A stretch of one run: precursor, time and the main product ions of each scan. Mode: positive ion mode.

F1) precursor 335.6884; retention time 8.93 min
70.0674:49 72.0845:92 84.9607:206 124.0079:69 166.0907:110 188.0376:43 207.0419:45 211.1470:68 230.1172:59 237.1044:84
237.1264:48 244.0676:48 249.0912:857 250.0868:61 251.1066:49 295.0971:1000 313.0977:41 313.1158:69

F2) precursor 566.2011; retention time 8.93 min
210.0095:227 226.0001:144 236.0315:120 253.9971:896 267.0035:169 279.1397:308 296.0916:135 310.0541:213 326.0860:161 356.0670:1000
362.1713:162 431.1446:162 474.1885:286 500.1254:111 512.1295:121 520.1857:356 520.2152:267 548.1475:117

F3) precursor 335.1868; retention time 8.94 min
70.0636:103 91.0544:85 144.0788:160 146.0921:135 147.0292:162 165.1449:86 167.0774:144 173.0798:88 181.0937:120 182.0930:90
210.0888:258 211.1456:243 217.0835:98 221.0941:99 230.1201:287 249.0875:1000 265.1010:145 335.1875:571

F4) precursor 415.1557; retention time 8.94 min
70.0670:297 72.0834:36 159.0124:181 159.1135:161 173.1279:64 177.0274:38 187.0090:60 187.1095:33 205.1203:37 211.1452:65
215.1426:28 229.1553:1000 249.0888:242 267.0991:53 295.0956:35 369.1412:74 397.1340:82 397.1764:31

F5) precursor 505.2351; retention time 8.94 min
84.9607:82 132.1013:22 136.0764:30 249.0926:529 251.1095:34 263.1473:29 267.1005:70 293.1400:37 294.1567:25 295.0457:35
295.0974:1000 313.1119:122 326.2276:34 343.1249:35 421.2598:37 459.2196:20 487.2688:21 505.2420:186

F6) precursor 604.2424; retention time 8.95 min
70.0667:55 116.0719:40 153.9892:33 191.0815:125 208.9988:33 213.1231:289 235.0146:120 237.0341:87 263.0139:52 265.0236:134
279.1297:57 281.0236:995 348.1095:49 350.1117:137 362.1451:86 376.1043:73 394.1053:1000 473.1455:49

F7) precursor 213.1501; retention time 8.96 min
70.0666:927 71.0699:436 72.0448:122 72.0734:215 74.0528:123 98.0603:122 99.0635:178 100.0657:143 115.0903:111 138.1298:145
139.1317:150 140.0496:521 140.1358:178 155.0665:79 167.0605:735 167.1327:134 185.1508:151 213.1487:1000

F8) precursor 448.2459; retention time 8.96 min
70.0669:408 74.0614:443 157.1039:374 197.0940:533 213.1292:456 214.1279:337 233.1554:476 234.1480:374 247.1084:554 248.1170:876
270.1381:334 281.1387:773 299.1426:655 299.1768:1000 412.2137:716 412.2328:413 430.2097:422 430.2397:563

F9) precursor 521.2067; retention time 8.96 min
205.1247:130 221.1316:142 223.0254:100 235.0315:110 261.1212:169 263.0414:155 263.1342:201 265.0641:124 267.0812:597 311.0717:676
324.1615:103 336.1512:183 437.2247:359 449.2366:121 467.2304:165 467.2510:307 475.1959:1000 521.2141:98

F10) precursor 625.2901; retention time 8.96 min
159.0128:140 177.0222:66 187.0071:72 205.0171:108 248.3121:26 249.0904:518 267.1000:63 362.1638:31 369.1503:645 397.1409:462
415.1550:1000

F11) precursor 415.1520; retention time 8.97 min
70.0665:326 159.0130:348 159.1108:134 173.1263:43 177.0206:63 187.0062:55 187.1045:45 205.0178:83 211.1462:43 229.1555:1000
241.1004:35 249.0880:329 267.0865:104 267.1044:128 295.0982:69 353.1607:55 369.1432:238 397.1458:240

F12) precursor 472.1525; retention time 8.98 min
132.1017:41 169.0046:64 174.9850:81 181.0053:51 192.9930:34 195.0204:119 208.9984:64 223.0136:73 227.1000:50 263.0480:141
265.0629:288 267.0658:37 282.1771:42 283.0752:1000 385.1182:967 413.1053:58 413.1245:80 431.1245:193

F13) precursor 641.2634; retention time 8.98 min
169.0028:35 174.9823:50 192.9997:47 195.0190:36 223.0141:101 224.9869:28 263.0484:31 265.0586:189 283.0735:1000 301.0859:49
309.0741:38 384.0970:32 385.1162:951 386.1395:48 413.1072:58 431.1285:502 475.1352:77 475.2015:83

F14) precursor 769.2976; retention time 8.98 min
210.0782:86 224.0612:82 254.0718:77 281.0236:129 293.1193:124 321.1109:427 324.0483:111 349.1090:1000 367.1239:487 381.0961:69
395.1079:162 411.1066:129 430.2098:123 515.1792:379 559.1326:114 559.1696:434 603.2482:86 751.3218:102

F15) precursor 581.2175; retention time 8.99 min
159.0108:530 177.0217:208 187.0072:146 205.0153:368 249.0917:222 267.1082:63 307.0675:61 325.0760:124 335.0667:151 353.0707:424
369.1307:88 369.1553:210 371.0807:1000 397.1464:175 415.0456:37 415.1546:341 461.0695:37 581.2247:113

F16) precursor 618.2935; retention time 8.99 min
70.0684:52 166.0854:52 181.0989:40 199.1066:79 200.1123:45 209.0947:35 227.1017:110 263.1355:36 328.1635:32 340.1865:42
355.1662:130 356.1620:183 374.1775:50 374.1960:37 452.2145:37 600.2870:32 601.2264:41 618.2953:1000

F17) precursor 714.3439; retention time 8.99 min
70.0660:29 147.0788:23 198.1200:25 217.1360:44 226.1176:102 227.1071:31 244.1273:104 245.1170:143 342.1848:21 373.1815:22
374.1588:13 442.2274:13 452.2302:14 453.1971:24 470.2248:279 471.2288:51 617.2963:49 714.3433:1000

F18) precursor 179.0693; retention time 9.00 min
53.0399:44 65.0415:139 77.0392:124 79.0537:180 89.0406:95 91.0555:240 93.0321:117 94.0421:157 105.0718:41 107.0458:167
118.0387:44 122.0348:391 134.9679:70 135.0436:35 136.0497:94 137.0620:1000 164.0453:363 179.0714:595

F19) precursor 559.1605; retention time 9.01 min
155.9695:119 210.0830:303 224.0599:127 236.0209:61 244.1268:92 281.0118:171 293.1132:174 321.1115:627 349.1047:1000 367.0992:63
367.1184:358 393.0510:124 393.0732:104 393.0948:65 523.1746:60 523.2327:60 541.2928:92 559.1623:132

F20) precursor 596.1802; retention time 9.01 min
147.9615:196 161.9738:98 175.9948:115 178.9801:182 191.9857:405 209.9988:319 219.9833:114 226.0025:130 237.9920:245 358.0512:95
358.1370:189 368.1480:89 370.1319:213 386.0385:90 386.1259:1000 414.1227:215 432.1263:199 432.1545:103

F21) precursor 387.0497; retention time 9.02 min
86.0974:38 91.0578:47 158.0785:51 160.9700:45 163.9922:41 174.9843:252 175.1038:42 191.9870:240 192.9924:1000 209.9981:95
210.9983:172 220.9904:79 237.9928:33 329.0610:55 341.0463:164 341.1090:65 369.0785:41 369.1829:48

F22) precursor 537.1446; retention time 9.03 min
159.0129:795 166.0885:45 177.0215:319 179.0241:47 186.9992:52 205.0171:476 223.0197:56 282.0385:103 307.0631:94 309.1450:20
325.0756:125 327.0734:42 335.0560:154 353.0703:539 371.0796:1000

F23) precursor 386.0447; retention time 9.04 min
55.9380:40 70.0672:60 86.0957:22 91.0557:52 118.0428:58 131.9639:31 163.9927:66 165.0712:21 176.9623:74 187.9494:23
191.9863:1000 192.9933:53 209.0910:22 209.9976:610 219.9882:32 230.1539:47 237.9935:153 287.1830:51

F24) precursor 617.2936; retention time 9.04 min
70.0673:93 166.0886:75 181.0960:51 199.1087:209 208.1101:43 227.1034:260 244.1322:80 258.1103:45 263.1305:56 263.1450:82
327.1665:54 354.0361:56 355.1618:607 373.1875:175 374.1711:44 599.2751:67 600.2709:54 617.2913:1000

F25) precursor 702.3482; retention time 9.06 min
231.0731:31 249.0833:143 250.0855:54 362.1695:746 363.1736:1000 381.1974:33

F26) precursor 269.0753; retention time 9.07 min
56.9680:160 72.0146:40 77.0409:137 79.0564:55 80.0115:383 89.0148:98 91.0576:47 103.0137:175 103.0552:330 104.0634:138
105.0715:209 112.0172:55 131.0474:54 155.0438:104 159.0111:1000 177.0225:204 186.0380:39 205.0172:151

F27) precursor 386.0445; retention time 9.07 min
55.9361:57 70.0684:58 91.0554:43 118.0407:42 131.9641:29 163.9916:80 173.9749:27 176.9621:97 191.9871:1000 192.9951:73
204.9657:26 209.0820:42 209.9960:577 215.1405:24 219.9811:36 229.1520:63 237.9919:152 287.1641:40

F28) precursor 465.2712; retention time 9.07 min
55.0564:47 72.0830:445 86.0983:344 123.0488:49 136.0765:185 157.1319:960 165.0570:139 182.0789:137 182.0894:73 185.1294:1000
239.1734:99 281.1537:989 284.2009:550 299.1069:77 394.1933:101 394.2207:127 421.2227:131 447.1385:54

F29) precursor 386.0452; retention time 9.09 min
55.9382:46 70.0673:51 91.0549:47 118.0414:56 163.9937:67 173.9807:28 174.9915:65 176.9625:75 191.9868:1000 209.9979:592
217.1167:28 219.9802:51 229.1604:23 230.1549:55 237.9916:136

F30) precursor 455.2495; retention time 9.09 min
70.0679:307 86.0982:39 116.0722:95 130.0502:28 158.0443:23 199.1080:607 209.0921:24 215.1383:41 227.0742:24 227.1031:1000
229.1552:259 231.1010:33 243.1248:22 311.0900:29 312.2015:46 322.1837:20 339.1544:31 340.1865:764

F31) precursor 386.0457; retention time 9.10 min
55.9374:36 70.0679:71 91.0568:55 118.0377:61 131.9692:32 136.0776:27 163.9931:70 173.9809:60 176.9677:79 191.9871:1000
192.9976:46 209.9978:495 219.9810:41 237.9935:160 287.1656:60 368.1983:39

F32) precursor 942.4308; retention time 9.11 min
244.1258:76 257.1313:60 337.1570:111 354.1740:87 465.2162:138 534.2170:104 534.2426:166 552.2401:84 575.2816:412 602.2650:101
653.3077:66 664.2648:60 681.3010:621 699.3226:258 709.3203:62 796.3857:120 924.4024:78 942.4410:1000

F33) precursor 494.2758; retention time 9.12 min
70.0675:70 209.0977:36 213.1218:84 229.1553:56 251.1379:63 265.0858:71 266.0910:51 279.1342:57 281.1492:37 299.1604:43
410.2149:67 410.2386:97 440.2258:35 440.2398:86 465.2476:41 476.1937:111 477.2579:54 494.2784:1000

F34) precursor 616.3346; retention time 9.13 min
70.0672:346 86.0993:279 132.1008:865 181.0950:619 195.0746:90 209.0892:868 229.1537:97 249.0889:101 322.1878:219 340.1753:141
340.1900:1000 362.1577:110 376.1693:100 376.1879:336 377.1866:199 406.0881:103 406.1280:194 580.2208:93

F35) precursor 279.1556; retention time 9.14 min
65.0412:62 77.0402:72 86.0980:82 91.0566:32 93.0351:39 103.0524:31 120.0798:33 121.0294:86 121.0638:84 131.0588:30
144.0688:31 149.0233:1000 156.0680:46 159.0915:372 171.0904:259 172.0982:91 201.0446:97 261.1191:42

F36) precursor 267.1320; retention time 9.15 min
70.0704:118 72.9416:240 81.0314:47 91.0560:587 98.0586:70 103.0609:357 125.0607:118 125.0816:354 137.0228:165 149.0643:129
154.0508:1000 174.9852:232 176.9987:140 181.1031:95 192.9965:757 193.0052:244 205.0212:151 208.0879:51

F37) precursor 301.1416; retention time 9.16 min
70.0693:1000 128.0613:253 129.0709:509 142.0853:712 144.0772:358 144.0912:627 155.1150:279 156.0823:746 165.0640:480 167.0700:386
183.1142:758 194.0894:312 197.1276:314 211.0876:434 225.1064:448 255.0737:477 255.1255:477 259.1264:901

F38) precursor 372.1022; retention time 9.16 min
70.0678:88 72.0822:138 73.0495:262 110.0734:215 156.0755:364 197.0990:86 211.1117:84 214.1211:148 248.9828:137 250.9643:138
251.9692:326 266.0263:224 267.0012:254 267.9988:1000 282.0528:152 319.1283:116 356.0666:252 356.0841:123

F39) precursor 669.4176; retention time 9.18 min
72.0828:131 132.1010:58 171.1490:648 185.1615:33 199.1441:959 209.0894:34 213.1608:49 231.1711:134 277.1182:42 279.1661:44
329.2022:53 330.2410:1000 340.1658:47 340.2013:37 352.2156:37 424.1965:23 651.2490:64 669.4185:72

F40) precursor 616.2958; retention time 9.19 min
70.0676:103 86.0972:161 132.1010:642 171.1529:75 181.0973:517 199.1477:56 209.0924:601 229.1530:58 294.1581:44 320.1660:37
322.1717:40 330.2320:44 330.2476:44 340.1866:1000 376.1808:67 377.1880:87 508.0857:62 598.2620:42

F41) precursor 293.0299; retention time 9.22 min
70.0655:352 84.0840:257 106.0675:216 110.9537:221 125.9730:236 130.9606:240 137.0592:738 147.9555:340 151.9594:690 178.9506:749
179.9503:188 196.9538:393 201.0408:198 201.1394:397 220.0074:415 222.9719:314 251.9975:1000 275.1396:696

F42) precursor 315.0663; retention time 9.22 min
70.0672:185 72.0847:187 96.0420:162 120.0777:242 137.0584:1000 138.0705:259 145.0661:199 161.0679:210 186.0206:602 201.0766:625
204.0238:315 214.0567:323 214.0903:403 235.0216:253 235.0345:676 236.0331:677 252.1230:175 297.0481:380

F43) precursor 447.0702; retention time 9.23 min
70.0670:257 86.0983:97 116.0729:92 120.0800:158 137.0628:299 176.9665:235 177.0185:157 207.1196:94 213.1203:1000 221.9644:205
251.0014:301 297.9915:136 387.0559:668 401.0806:171 414.0306:413 429.0637:122 429.0837:163 447.0745:911

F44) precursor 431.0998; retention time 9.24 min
70.0686:34 130.9803:44 134.9752:33 160.9893:95 163.0078:29 173.9999:74 175.0077:32 177.9919:112 191.0358:55 201.9912:42
213.1146:23 217.0173:43 220.0020:154 235.0260:1000 253.0314:28 343.9805:47 431.1051:205

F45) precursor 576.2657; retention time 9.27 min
70.0672:181 120.0829:197 157.1000:86 185.0961:119 213.1199:64 217.1324:69 245.1124:1000 253.1329:60 300.0899:65 332.1566:171
342.1678:139 350.2038:134 392.1846:234 429.2109:78 447.2564:139 489.2729:83 558.2505:96 558.2772:74

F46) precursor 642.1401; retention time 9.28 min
189.9730:25 190.9770:46 206.0011:47 218.9931:39 224.0086:138 251.0016:26 252.0038:47 356.1759:44 369.0370:44 372.0267:67
387.0525:97 431.0393:27 438.2455:28 446.0626:1000 469.1913:29 470.2006:43 624.1761:25 642.1366:38

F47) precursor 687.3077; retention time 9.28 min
70.0674:61 147.0791:33 172.1084:76 240.0942:36 257.1214:66 258.1004:40 283.1414:358 315.1443:38 356.1616:40 411.2011:65
412.1810:236 429.2094:1000 541.2122:30 541.2450:81 652.2621:42 669.2877:67 670.2763:38 687.3068:317

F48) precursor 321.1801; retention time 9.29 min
61.0120:149 70.0678:1000 116.0727:256 117.0550:154 119.0776:130 120.0781:143 132.0781:260 160.0834:151 176.0723:189 178.0861:618
187.0876:98 188.0975:130 212.0700:139 224.1250:142 240.0594:221 245.1281:112 303.1785:124 321.1761:320

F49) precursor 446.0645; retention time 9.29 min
135.0427:278 176.9631:446 190.9743:463 190.9861:352 195.9849:268 205.9980:183 221.9559:285 222.9662:1000 224.0099:788 236.0851:270
254.1015:254 313.0259:282 336.0147:438 372.0252:308 387.0390:377 387.0668:220 402.1607:192 428.1445:330

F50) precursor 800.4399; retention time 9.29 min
70.0646:23 86.0932:39 116.0662:27 173.1289:169 174.1266:42 201.1226:197 241.1080:52 244.1370:30 245.1138:599 332.2154:196
353.1819:92 354.1897:24 394.1115:25 468.2408:178 469.2301:1000 500.1887:28 800.4476:67

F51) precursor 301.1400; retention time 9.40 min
69.0737:120 70.0672:858 77.0404:84 86.0984:334 99.0462:96 116.0718:708 121.0616:106 135.0960:84 141.1020:556 154.0511:194
154.0586:89 169.0976:94 170.0556:250 181.1315:129 183.1132:97 183.1476:97 188.1265:1000 211.1087:523

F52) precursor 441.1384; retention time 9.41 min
73.0296:33 86.0966:29 89.0411:31 97.0303:39 117.0354:85 134.0380:38 145.0276:535 149.0554:62 177.0541:1000 215.1300:33
217.1148:31 229.1628:43 238.1019:26 249.0738:42 309.0958:274 411.1576:23 423.1393:23 432.1453:23

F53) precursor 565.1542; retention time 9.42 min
295.0589:509 307.0626:325 321.0790:290 325.0688:588 337.0701:453 349.0688:532 361.0760:303 363.0888:286 379.0789:611 391.0815:776
409.0874:897 427.0976:1000 481.1020:531 493.1026:235 499.1221:344 511.1195:818 529.1292:556 547.1339:607

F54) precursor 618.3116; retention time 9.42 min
70.0672:77 86.0980:13 136.0751:70 183.1479:83 211.1447:114 233.1317:56 245.1126:519 261.1237:48 356.1963:19 362.2078:13
374.2018:120 392.1860:18 408.1796:167 443.2667:16 503.2029:15 505.2185:31 505.2416:25 618.3120:1000

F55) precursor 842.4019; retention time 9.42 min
217.1344:18 226.1176:64 244.1284:160 354.1738:13 355.1629:78 452.2049:12 452.2216:20 469.2323:13 488.2481:113 571.2898:52
599.2602:43 599.2930:62 727.3054:13 807.3810:18 824.4078:26 825.3645:18 839.7156:13 842.4103:1000

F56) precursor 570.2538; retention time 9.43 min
70.0676:132 119.0468:34 120.0816:86 136.0753:388 144.0829:77 162.0929:57 167.0765:21 173.0914:1000 207.1123:391 233.1294:28
235.1056:217 261.1154:21 336.1542:340 353.1507:59 398.1704:196 495.2229:47 552.1686:25 552.2307:93

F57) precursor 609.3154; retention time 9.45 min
70.0659:75 145.0264:154 146.0304:104 177.0536:1000 178.0579:633 203.1048:154 213.1227:94 309.0990:530 310.1021:984 328.1389:70
379.1551:64 406.1342:77 407.2241:106 441.1317:87 442.1500:106 507.2610:64 563.1593:105 564.2952:68

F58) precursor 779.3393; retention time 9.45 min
213.1157:140 316.1346:213 461.1728:256 472.2223:202 481.2053:175 531.1471:221 559.2545:142 567.2710:143 567.3123:343 576.2454:201
581.3076:145 600.2587:264 617.2664:179 695.2869:618 725.3212:749 743.3441:1000 761.3189:308 779.3463:716

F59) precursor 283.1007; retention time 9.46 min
56.9703:221 72.9625:184 79.0571:165 131.0838:318 142.0637:221 153.0681:286 170.0511:1000 189.0667:170 190.0846:489 214.0790:542
219.1114:525 221.1161:184 237.1314:190 239.1212:429 242.0713:432 255.1008:197 265.1494:201 268.0836:404

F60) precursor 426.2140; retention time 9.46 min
70.0714:130 86.0973:381 158.1194:1000 170.0470:616 177.0551:108 184.1508:92 188.0725:93 204.1271:291 214.0732:258 233.1274:83
242.0724:703 243.0732:63 260.0781:66 260.0886:109 332.0898:183 332.1115:124 373.1615:223 380.1988:79

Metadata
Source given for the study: vinegar
MS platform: Agilent 5977B,  TripleTOF5600
Material: commercial vinegar
Study: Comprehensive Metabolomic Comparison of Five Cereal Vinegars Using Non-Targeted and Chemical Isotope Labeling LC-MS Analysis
